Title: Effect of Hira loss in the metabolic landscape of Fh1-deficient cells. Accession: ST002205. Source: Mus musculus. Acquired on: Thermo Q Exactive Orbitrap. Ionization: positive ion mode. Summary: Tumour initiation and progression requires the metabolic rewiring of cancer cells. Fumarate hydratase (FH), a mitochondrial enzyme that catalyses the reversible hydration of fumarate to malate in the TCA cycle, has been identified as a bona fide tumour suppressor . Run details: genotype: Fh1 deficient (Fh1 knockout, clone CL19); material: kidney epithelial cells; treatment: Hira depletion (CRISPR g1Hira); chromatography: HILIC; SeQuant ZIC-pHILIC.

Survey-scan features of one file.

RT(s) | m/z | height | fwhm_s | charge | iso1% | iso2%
563 | 144.085 | 4.1e5 | 16 | - | - | -
564 | 212.109 | 1.7e6 | 27 | - | - | -
564 | 149.023 | 7.0e5 | 19 | - | - | -
564 | 98.983 | 6.7e5 | 5 | - | - | -
564 | 219.174 | 5.1e5 | 20 | - | - | -
564 | 188.175 | 4.7e5 | 6 | - | - | -
564 | 369.159 | 4.6e5 | 13 | - | - | -
564 | 117.066 | 4.5e5 | 10 | - | - | -
564 | 384.220 | 4.4e5 | 20 | - | - | -
564 | 554.184 | 3.4e5 | 10 | - | - | -
564 | 468.171 | 3.1e5 | 8 | - | - | -
564 | 422.183 | 3.0e5 | 21 | - | - | -
564 | 163.053 | 2.9e5 | 5 | - | - | -
564 | 261.159 | 2.7e5 | 15 | - | - | -
564 | 202.180 | 2.4e5 | 19 | - | - | -
565 | 92.016 | 1.2e6 | 9 | - | - | -
565 | 241.154 | 1.0e6 | 22 | - | - | -
565 | 380.172 | 6.1e5 | 7 | - | - | -
565 | 236.073 | 5.8e5 | 19 | - | - | -
565 | 198.124 | 5.2e5 | 24 | - | - | -
565 | 286.201 | 4.7e5 | 16 | - | - | -
565 | 158.154 | 4.2e5 | 17 | - | - | -
565 | 142.086 | 4.1e5 | 17 | - | - | -
565 | 332.005 | 3.9e5 | 15 | - | - | -
565 | 375.198 | 3.7e5 | 10 | - | - | -
565 | 344.227 | 3.7e5 | 6 | - | - | -
565 | 109.076 | 3.6e5 | 14 | - | - | -
565 | 349.153 | 2.7e5 | 14 | - | - | -
565 | 401.194 | 2.6e5 | 5 | - | - | -
565 | 183.078 | 2.2e5 | 20 | - | - | -
566 | 212.081 | 1.4e6 | 37 | - | - | -
566 | 239.138 | 1.1e6 | 22 | - | - | -
566 | 217.129 | 9.6e5 | 12 | - | - | -
566 | 123.055 | 7.8e5 | 26 | - | - | -
566 | 86.096 | 2.9e5 | 8 | - | - | -
566 | 142.097 | 2.8e5 | 10 | - | - | -
566 | 188.958 | 2.6e5 | 20 | - | - | -
566 | 275.258 | 2.5e5 | 16 | - | - | -
566 | 265.166 | 2.4e5 | 10 | - | - | -
566 | 300.201 | 2.4e5 | 16 | - | - | -
566 | 126.074 | 2.3e5 | 16 | - | - | -
566 | 135.101 | 2.3e5 | 23 | - | - | -
566 | 290.072 | 2.1e5 | 8 | - | - | -
566 | 190.957 | 2.0e5 | 15 | - | - | -
568 | 290.134 | 1.3e6 | 10 | - | - | -
568 | 212.111 | 7.0e5 | 19 | - | - | -
568 | 275.103 | 4.7e5 | 19 | - | - | -
568 | 212.127 | 4.0e5 | 8 | - | - | -
568 | 461.138 | 3.9e5 | 10 | - | - | -
568 | 212.176 | 3.1e5 | 15 | - | - | -
568 | 232.117 | 2.8e5 | 10 | - | - | -
568 | 501.221 | 2.5e5 | 5 | - | - | -
568 | 383.204 | 2.4e5 | 13 | - | - | -
568 | 235.154 | 2.4e5 | 21 | - | - | -
569 | 447.160 | 5.5e5 | 12 | - | - | -
569 | 401.247 | 5.4e5 | 16 | - | - | -
569 | 156.082 | 5.4e5 | 13 | - | - | -
569 | 339.621 | 4.7e5 | 12 | - | - | -
569 | 111.075 | 4.2e5 | 10 | - | - | -
569 | 405.171 | 4.0e5 | 14 | - | - | -
569 | 170.092 | 3.8e5 | 13 | - | - | -
569 | 174.992 | 2.7e5 | 9 | - | - | -
569 | 611.184 | 2.5e5 | 14 | - | - | -
569 | 537.165 | 2.3e5 | 10 | - | - | -
569 | 372.065 | 2.3e5 | 7 | - | - | -
569 | 331.201 | 2.1e5 | 19 | - | - | -
570 | 656.251 | 1.3e6 | 22 | - | - | -
570 | 257.149 | 1.1e6 | 27 | - | - | -
570 | 276.195 | 6.4e5 | 21 | - | - | -
570 | 344.034 | 5.7e5 | 17 | - | - | -
570 | 156.069 | 5.5e5 | 9 | - | - | -
570 | 391.283 | 4.0e5 | 17 | - | - | -
570 | 136.087 | 3.6e5 | 13 | - | - | -
570 | 151.096 | 3.3e5 | 10 | - | - | -
570 | 246.133 | 3.0e5 | 13 | - | - | -
570 | 297.159 | 2.9e5 | 13 | - | - | -
570 | 122.081 | 2.8e5 | 14 | - | - | -
570 | 550.708 | 2.6e5 | 12 | - | - | -
570 | 438.178 | 2.6e5 | 14 | - | - | -
570 | 317.170 | 2.6e5 | 9 | - | - | -
570 | 180.086 | 2.2e5 | 24 | - | - | -
570 | 72.081 | 2.1e5 | 15 | - | - | -
571 | 130.050 | 2.3e6 | 3 | - | - | -
571 | 382.200 | 1.4e6 | 20 | - | - | -
571 | 186.221 | 4.8e5 | 20 | - | - | -
571 | 178.059 | 4.8e5 | 14 | - | - | -
571 | 414.259 | 3.5e5 | 8 | - | - | -
571 | 138.066 | 3.5e5 | 9 | - | - | -
571 | 505.221 | 3.2e5 | 17 | - | - | -
571 | 439.210 | 3.1e5 | 6 | - | - | -
571 | 332.185 | 3.1e5 | 12 | - | - | -
571 | 299.161 | 2.6e5 | 16 | - | - | -
571 | 198.113 | 2.4e5 | 14 | - | - | -
571 | 289.139 | 2.3e5 | 13 | - | - | -
571 | 212.132 | 2.3e5 | 13 | - | - | -
571 | 360.047 | 2.2e5 | 8 | - | - | -
571 | 358.049 | 2.1e5 | 5 | - | - | -
571 | 374.062 | 2.1e5 | 7 | - | - | -
571 | 102.091 | 2.1e5 | 15 | - | - | -
572 | 402.143 | 1.1e6 | 23 | 1 | 20 | -
572 | 190.107 | 1.1e6 | 20 | - | - | -
572 | 113.071 | 6.7e5 | 29 | - | - | -
572 | 141.113 | 5.6e5 | 28 | - | - | -
572 | 146.081 | 4.2e5 | 22 | - | - | -
572 | 244.118 | 4.2e5 | 7 | - | - | -
572 | 161.092 | 4.2e5 | 17 | - | - | -
572 | 168.069 | 4.2e5 | 19 | - | - | -
572 | 187.127 | 4.1e5 | 21 | - | - | -
572 | 353.206 | 3.8e5 | 9 | - | - | -
572 | 129.102 | 3.6e5 | 9 | - | - | -
572 | 212.117 | 3.3e5 | 14 | - | - | -
572 | 217.107 | 3.2e5 | 19 | - | - | -
572 | 336.180 | 3.2e5 | 14 | - | - | -
572 | 128.082 | 3.1e5 | 10 | - | - | -
572 | 229.118 | 2.9e5 | 6 | - | - | -
572 | 121.069 | 2.7e5 | 7 | - | - | -
572 | 101.060 | 2.6e5 | 15 | - | - | -
572 | 205.037 | 2.5e5 | 21 | - | - | -
572 | 421.199 | 2.4e5 | 9 | - | - | -
572 | 87.103 | 2.3e5 | 10 | - | - | -
572 | 426.181 | 2.2e5 | 7 | - | - | -
572 | 262.143 | 2.0e5 | 7 | - | - | -
573 | 157.074 | 8.5e5 | 20 | - | - | -
573 | 74.060 | 8.2e5 | 26 | - | - | -
573 | 165.113 | 7.7e5 | 27 | - | - | -
573 | 158.081 | 7.2e5 | 23 | - | - | -
573 | 156.070 | 5.8e5 | 16 | - | - | -
573 | 98.983 | 5.0e5 | 13 | - | - | -
573 | 166.086 | 4.1e5 | 17 | - | - | -
573 | 141.066 | 3.9e5 | 20 | - | - | -
573 | 126.102 | 3.6e5 | 23 | - | - | -
573 | 486.280 | 3.6e5 | 7 | - | - | -
573 | 125.107 | 3.6e5 | 17 | - | - | -
573 | 144.066 | 3.0e5 | 10 | - | - | -
573 | 684.201 | 2.9e5 | 20 | - | - | -
573 | 162.043 | 2.8e5 | 5 | - | - | -
573 | 243.137 | 2.7e5 | 7 | - | - | -
573 | 233.113 | 2.7e5 | 8 | - | - | -
573 | 172.110 | 2.6e5 | 7 | - | - | -
573 | 506.204 | 2.4e5 | 10 | - | - | -
573 | 172.097 | 2.2e5 | 17 | - | - | -
573 | 405.198 | 2.2e5 | 8 | - | - | -
573 | 130.159 | 2.1e5 | 14 | - | - | -
573 | 333.168 | 2.0e5 | 12 | - | - | -
573 | 212.012 | 2.0e5 | 14 | - | - | -
575 | 84.044 | 1.3e6 | 3 | - | - | -
575 | 212.078 | 7.2e5 | 20 | - | - | -
575 | 111.117 | 6.0e5 | 26 | - | - | -
575 | 189.123 | 5.8e5 | 12 | - | - | -
575 | 82.053 | 5.5e5 | 16 | - | - | -
575 | 139.050 | 4.4e5 | 17 | - | - | -
575 | 385.196 | 3.5e5 | 14 | - | - | -
575 | 245.149 | 3.4e5 | 10 | - | - | -
575 | 348.139 | 3.1e5 | 9 | - | - | -
575 | 97.040 | 3.0e5 | 26 | - | - | -
575 | 370.233 | 2.9e5 | 8 | - | - | -
575 | 249.123 | 2.4e5 | 6 | - | - | -
575 | 206.140 | 2.2e5 | 8 | - | - | -
575 | 170.081 | 2.2e5 | 13 | - | - | -
576 | 88.076 | 1.7e6 | 12 | - | - | -
576 | 132.102 | 5.6e5 | 30 | - | - | -
576 | 171.149 | 5.5e5 | 21 | - | - | -
576 | 130.086 | 4.2e5 | 23 | - | - | -
576 | 610.183 | 4.1e5 | 38 | - | - | -
576 | 657.253 | 3.9e5 | 10 | - | - | -
576 | 212.060 | 3.8e5 | 17 | - | - | -
576 | 190.117 | 3.8e5 | 6 | - | - | -
576 | 298.096 | 3.6e5 | 16 | - | - | -
576 | 100.112 | 3.6e5 | 13 | - | - | -
576 | 177.054 | 3.4e5 | 8 | - | - | -
576 | 180.102 | 3.4e5 | 3 | - | - | -
576 | 190.097 | 3.1e5 | 13 | - | - | -
576 | 378.150 | 2.9e5 | 7 | - | - | -
576 | 336.147 | 2.7e5 | 9 | - | - | -
576 | 120.081 | 2.4e5 | 12 | - | - | -
576 | 200.173 | 2.3e5 | 7 | - | - | -
577 | 187.107 | 1.1e6 | 30 | - | - | -
577 | 163.133 | 1.0e6 | 75 | - | - | -
577 | 146.092 | 9.6e5 | 9 | - | - | -
577 | 207.159 | 8.2e5 | 28 | - | - | -
577 | 578.273 | 4.9e5 | 23 | - | - | -
577 | 305.251 | 4.9e5 | 12 | - | - | -
577 | 346.031 | 4.4e5 | 23 | - | - | -
577 | 231.124 | 4.4e5 | 19 | - | - | -
577 | 288.143 | 4.0e5 | 15 | - | - | -
577 | 195.122 | 3.5e5 | 31 | - | - | -
577 | 230.140 | 3.2e5 | 8 | - | - | -
577 | 447.690 | 3.1e5 | 8 | - | - | -
577 | 99.055 | 3.0e5 | 9 | - | - | -
578 | 279.159 | 6.5e5 | 26 | - | - | -
578 | 111.055 | 5.7e5 | 24 | - | - | -
578 | 380.145 | 5.4e5 | 6 | - | - | -
578 | 116.070 | 4.7e5 | 21 | - | - | -
578 | 128.070 | 4.5e5 | 19 | - | - | -
578 | 225.134 | 3.9e5 | 29 | - | - | -
578 | 212.075 | 3.8e5 | 9 | - | - | -
578 | 205.143 | 3.6e5 | 18 | - | - | -
579 | 360.169 | 7.3e5 | 13 | - | - | -
579 | 149.071 | 2.5e5 | 17 | - | - | -
580 | 152.032 | 6.0e5 | 18 | - | - | -
